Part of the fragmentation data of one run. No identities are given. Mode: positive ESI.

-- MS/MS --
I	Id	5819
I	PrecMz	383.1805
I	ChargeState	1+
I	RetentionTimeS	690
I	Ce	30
M/Z|Relative
57.0345|4.6
59.0502|28.6
87.0450|3.0
97.0653|1.9
101.0611|2.1
102.0560|100.0
103.0589|2.3
113.0601|3.5
123.0815|4.0
134.0969|4.9
139.0753|2.8
148.0389|23.5
160.0755|2.4
169.0868|2.3
202.1625|1.9
206.0813|99.8
207.0842|5.9

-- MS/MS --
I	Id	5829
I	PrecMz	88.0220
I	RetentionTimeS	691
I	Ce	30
M/Z|Relative
53.0393|1.8
56.0506|3.5
60.0817|3.6
69.0706|9.1
70.0661|100.0
71.0498|1.9
72.9987|11.9

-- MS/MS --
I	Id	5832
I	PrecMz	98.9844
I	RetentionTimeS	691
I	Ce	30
M/Z|Relative
55.0551|1.2
58.0298|0.7
70.0661|0.9
71.0498|0.9
72.9331|0.6
83.0861|1.5
98.9844|100.0

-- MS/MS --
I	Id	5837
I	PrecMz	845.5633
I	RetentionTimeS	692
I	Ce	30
M/Z|Relative
401.1709|26.4
525.9845|24.3
604.3895|44.5
604.8838|33.7
653.8668|21.2
668.9146|87.9
669.4071|63.5
732.9489|100.0
733.4570|75.0
733.9656|42.3
787.9832|27.4
788.4659|30.1
796.9769|72.9
797.4815|74.2
797.9795|33.0

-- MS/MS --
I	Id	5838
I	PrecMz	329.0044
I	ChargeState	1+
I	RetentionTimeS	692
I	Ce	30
M/Z|Relative
72.9348|1.1
97.0662|1.2
98.9852|100.0
101.0602|1.0
111.0809|1.3
113.0601|1.1
123.0802|1.8
153.0919|1.6
174.9924|7.6
176.9901|4.2
190.0203|1.1
297.0448|2.5

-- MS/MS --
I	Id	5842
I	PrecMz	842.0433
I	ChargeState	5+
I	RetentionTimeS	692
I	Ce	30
M/Z|Relative
310.1404|34.7
314.1511|100.0
416.2130|63.4
830.4518|41.7
836.4307|31.4
837.6940|42.6
837.9701|28.5
865.9614|26.4
866.4692|29.3
915.4813|32.4
955.4978|43.5
955.8340|30.9
988.5165|32.4
988.8408|25.6
1050.8955|26.2
1051.2510|29.2
1051.5743|32.2
1083.5951|35.1
1083.8997|29.2
1121.9326|25.8
1154.3026|39.2
1154.6375|30.7

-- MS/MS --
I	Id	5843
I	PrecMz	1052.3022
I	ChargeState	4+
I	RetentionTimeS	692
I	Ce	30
M/Z|Relative
310.1403|33.1
314.1516|91.5
416.2127|100.0
970.2614|32.8
988.8407|36.4
1050.2172|31.1
1050.5724|32.9
1082.9187|37.9
1083.2568|37.3
1083.5610|45.4
1084.2380|35.3
1116.2869|35.8
1116.5991|53.7
1154.3025|64.2
1154.5881|50.6
1260.3271|44.0
1260.6667|61.7
1261.0065|34.8
1292.6794|65.8
1293.0322|89.9
1293.3409|54.1
1433.7448|35.6

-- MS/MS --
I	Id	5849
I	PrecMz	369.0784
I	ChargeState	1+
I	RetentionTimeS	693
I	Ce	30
M/Z|Relative
65.9747|1.3
67.8925|1.4
97.0653|1.8
100.1129|1.5
100.8716|1.3
109.0289|1.7
112.9792|1.4
121.0289|1.9
123.0440|3.1
139.0753|1.6
153.0004|3.1
199.9641|1.7
245.0944|1.9
257.0982|2.8
261.0210|100.0
262.0244|7.2
275.0363|34.8
276.0429|1.6
287.1045|3.4
288.1130|3.2
369.0778|54.8

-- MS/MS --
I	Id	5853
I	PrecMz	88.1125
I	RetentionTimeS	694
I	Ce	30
M/Z|Relative
56.0506|5.3
60.0817|3.1
68.0503|2.8
69.0706|2.7
70.0661|100.0
71.0691|2.0
72.0451|2.8
72.9986|10.7

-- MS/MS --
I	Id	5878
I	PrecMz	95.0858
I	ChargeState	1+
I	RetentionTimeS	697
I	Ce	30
M/Z|Relative
53.0394|20.4
55.0551|13.4
67.0553|70.1
95.0861|100.0

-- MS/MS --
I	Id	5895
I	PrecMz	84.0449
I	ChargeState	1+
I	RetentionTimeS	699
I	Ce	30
M/Z|Relative
53.0394|1.0
55.0551|13.8
56.0502|19.4
56.9659|0.6
71.9524|0.6
84.0453|100.0

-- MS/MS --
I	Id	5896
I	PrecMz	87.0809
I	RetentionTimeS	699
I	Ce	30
M/Z|Relative
53.0031|3.0
55.0551|7.3
56.0506|9.4
58.0659|4.2
69.0706|47.5
70.0662|100.0
72.9987|18.4

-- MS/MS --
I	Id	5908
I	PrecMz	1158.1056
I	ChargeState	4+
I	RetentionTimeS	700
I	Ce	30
M/Z|Relative
342.1646|35.9
773.3986|35.4
887.4265|69.0
1069.0897|67.1
1069.5909|43.4
1070.0889|42.4
1125.6128|46.6
1126.1388|55.9
1175.1500|53.0
1175.6442|67.4
1176.1440|40.8
1225.1777|66.9
1284.3447|48.5
1284.6940|49.6
1425.7971|48.6
1426.2568|41.9
1468.3420|49.7
1481.8289|53.2
1482.3145|100.0
1482.8092|82.1
1483.3547|62.2
1483.8326|41.2

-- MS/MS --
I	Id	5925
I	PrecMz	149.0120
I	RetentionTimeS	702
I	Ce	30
M/Z|Relative
61.8943|21.3
71.0862|48.7
84.9603|100.0

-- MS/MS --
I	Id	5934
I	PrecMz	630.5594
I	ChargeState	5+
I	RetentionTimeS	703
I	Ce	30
M/Z|Relative
227.1763|7.8
447.9252|16.1
573.3143|18.4
573.8224|10.8
614.8411|31.8
615.3461|14.4
622.8556|19.9
623.3572|7.1
663.3731|7.4
671.3823|100.0
671.8790|85.3
672.3765|22.4
674.8970|9.5
675.3962|7.1
712.3925|8.3
847.9748|23.8
848.4903|23.2
848.9827|10.4
1110.6136|8.9
1239.7052|8.8
1929.2142|7.7
1978.9391|7.1

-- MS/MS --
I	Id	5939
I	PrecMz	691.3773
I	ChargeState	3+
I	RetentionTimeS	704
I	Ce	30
M/Z|Relative
143.1172|29.4
166.0869|59.6
200.0724|72.2
221.0920|71.4
228.1343|57.0
230.1509|62.5
234.1224|32.1
245.0907|30.4
246.0750|86.1
263.1013|66.0
280.1282|100.0
325.1870|66.2
396.2253|87.1
414.2388|98.4
513.3016|67.9
584.3157|27.0
677.3818|33.8
677.8837|30.9
715.3957|43.3
739.3751|33.8
828.4582|36.2
1054.5565|30.7

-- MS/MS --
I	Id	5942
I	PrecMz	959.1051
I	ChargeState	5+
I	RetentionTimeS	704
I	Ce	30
M/Z|Relative
840.7840|43.0
841.1028|100.0
841.4506|80.5
841.7792|23.9
929.5120|33.7
953.5120|25.9
954.0149|50.0
1031.5852|26.5
1049.0562|28.6
1238.3401|48.7
1260.6755|81.6
1261.1794|80.1
1261.7024|86.9
1271.0468|38.3
1271.3477|52.3
1271.6917|65.6
1271.9928|28.8
1272.6815|34.5
1317.7230|38.9
1457.4631|37.8
1465.8372|38.3
1466.7958|46.9

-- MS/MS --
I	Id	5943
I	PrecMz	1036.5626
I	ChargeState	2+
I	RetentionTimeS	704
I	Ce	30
M/Z|Relative
228.1346|57.3
230.1515|69.9
246.0762|24.7
263.1013|34.6
280.1287|41.6
299.1731|35.8
325.1876|50.3
343.1996|34.2
396.2248|79.1
414.2386|100.0
415.2407|28.1
513.3000|45.5
554.2974|24.9
602.3383|25.1
616.3174|36.8
715.3957|40.1
739.3751|24.3
828.4582|34.3
852.4659|40.3
965.5493|31.3
1128.6279|23.3
1566.8530|22.2

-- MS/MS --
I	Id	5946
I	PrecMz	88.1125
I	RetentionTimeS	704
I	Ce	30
M/Z|Relative
56.0507|4.5
60.0818|5.5
68.0503|2.5
69.0706|3.4
70.0661|100.0
71.0697|1.9
72.0451|2.7
72.9987|11.2

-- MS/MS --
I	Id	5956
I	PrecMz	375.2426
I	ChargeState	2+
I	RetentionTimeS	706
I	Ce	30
M/Z|Relative
58.0659|10.6
69.0711|2.2
72.0816|3.8
81.0706|4.1
83.0501|100.0
84.0534|5.1
87.0450|2.7
88.0761|3.3
97.0653|4.8
98.0975|8.3
111.0809|2.3
113.0599|9.0
115.0759|8.3
116.1076|21.2
123.0802|2.8
127.0757|9.1
140.1439|6.9
158.1168|75.4
159.1212|5.9
169.0868|3.1
176.1290|2.9
278.1868|2.0

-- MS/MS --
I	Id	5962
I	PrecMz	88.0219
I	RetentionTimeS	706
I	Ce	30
M/Z|Relative
56.0506|3.8
60.0817|3.8
69.0706|8.6
70.0661|100.0
72.9986|12.2

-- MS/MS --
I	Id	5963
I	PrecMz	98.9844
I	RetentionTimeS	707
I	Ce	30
M/Z|Relative
55.0551|0.9
58.0294|0.9
70.0661|1.0
71.0498|1.3
83.0861|1.1
98.9844|100.0

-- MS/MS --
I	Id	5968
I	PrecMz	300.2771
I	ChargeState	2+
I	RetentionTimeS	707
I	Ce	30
M/Z|Relative
57.0708|1.3
58.0663|100.0
59.0694|2.2
84.0819|1.3
89.0603|1.3
123.1175|2.4
140.1437|73.0
141.1467|6.0
207.6700|1.8
263.7333|22.6
264.2341|7.6
300.2799|31.4
321.2736|8.2
347.2936|3.9
348.2904|8.2
349.2916|1.5
374.3040|2.8
460.4090|61.7
461.4135|18.1
462.4201|1.5
486.4333|22.2
487.4319|7.9

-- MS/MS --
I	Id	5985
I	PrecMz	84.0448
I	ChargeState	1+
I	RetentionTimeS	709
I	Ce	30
M/Z|Relative
53.0397|0.5
55.0551|15.7
56.0502|21.2
56.9655|0.6
67.0551|0.5
71.9530|0.7
84.0453|100.0

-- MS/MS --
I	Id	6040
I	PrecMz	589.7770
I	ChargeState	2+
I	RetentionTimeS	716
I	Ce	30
M/Z|Relative
86.0969|62.5
87.0553|15.7
88.0401|12.0
114.0550|17.5
132.1017|11.3
136.0758|40.9
159.0925|100.0
186.0876|13.8
187.0859|9.8
216.1133|24.5
229.1176|14.8
230.0781|12.5
244.1073|27.4
249.1583|11.4
298.1403|13.1
329.1616|15.2
344.1483|10.4
349.1497|23.3
357.1543|16.6
358.1499|19.7
542.2332|33.6
547.2242|10.2

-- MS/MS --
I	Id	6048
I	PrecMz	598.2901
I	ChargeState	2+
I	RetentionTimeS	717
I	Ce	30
M/Z|Relative
86.0969|75.5
108.1222|17.3
110.6049|17.0
114.0552|20.1
121.3085|17.7
132.0815|23.8
136.0758|39.8
159.0910|100.0
182.0588|19.9
230.8646|20.0
251.9228|18.8
329.1609|35.9
443.0474|23.9
454.2495|21.2
460.6241|20.2
542.2322|33.1
543.2395|25.9
959.4322|23.1

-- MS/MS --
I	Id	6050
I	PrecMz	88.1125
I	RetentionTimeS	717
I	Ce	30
M/Z|Relative
56.0506|3.6
60.0817|3.4
68.0503|1.9
69.0706|4.4
70.0661|100.0
71.0498|2.4
72.0451|2.7
72.9988|10.5

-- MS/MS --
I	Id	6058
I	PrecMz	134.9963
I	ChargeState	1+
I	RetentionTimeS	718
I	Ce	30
M/Z|Relative
79.0549|6.7
84.9604|100.0
90.0182|9.3
91.0551|12.2
106.0735|17.9
107.0502|36.1
126.1595|7.0

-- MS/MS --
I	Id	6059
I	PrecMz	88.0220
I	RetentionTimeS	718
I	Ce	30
M/Z|Relative
56.0506|3.5
60.0817|3.6
69.0706|8.3
70.0661|100.0
72.9987|11.4

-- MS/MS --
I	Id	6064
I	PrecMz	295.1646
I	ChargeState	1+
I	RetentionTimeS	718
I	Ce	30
M/Z|Relative
73.0402|8.3
123.0802|1.1
175.1120|3.4
179.0698|2.8
217.1241|5.2
235.1315|100.0
236.1369|7.7
236.8772|3.2
250.8944|1.1
254.8878|1.5

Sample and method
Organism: Homo sapiens
Mass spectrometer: Agilent 6545 QTOF
Sample: genotype: KDM2B knockdown (shKDM2B); material: breast cancer cells; extract: 80% methanol; strain: MDA-MB-231; chromatography: Reversed phase; Agilent InfityLab Poroshell 120 SB-C18 (100 x 2.1mm, 2.7um)
Data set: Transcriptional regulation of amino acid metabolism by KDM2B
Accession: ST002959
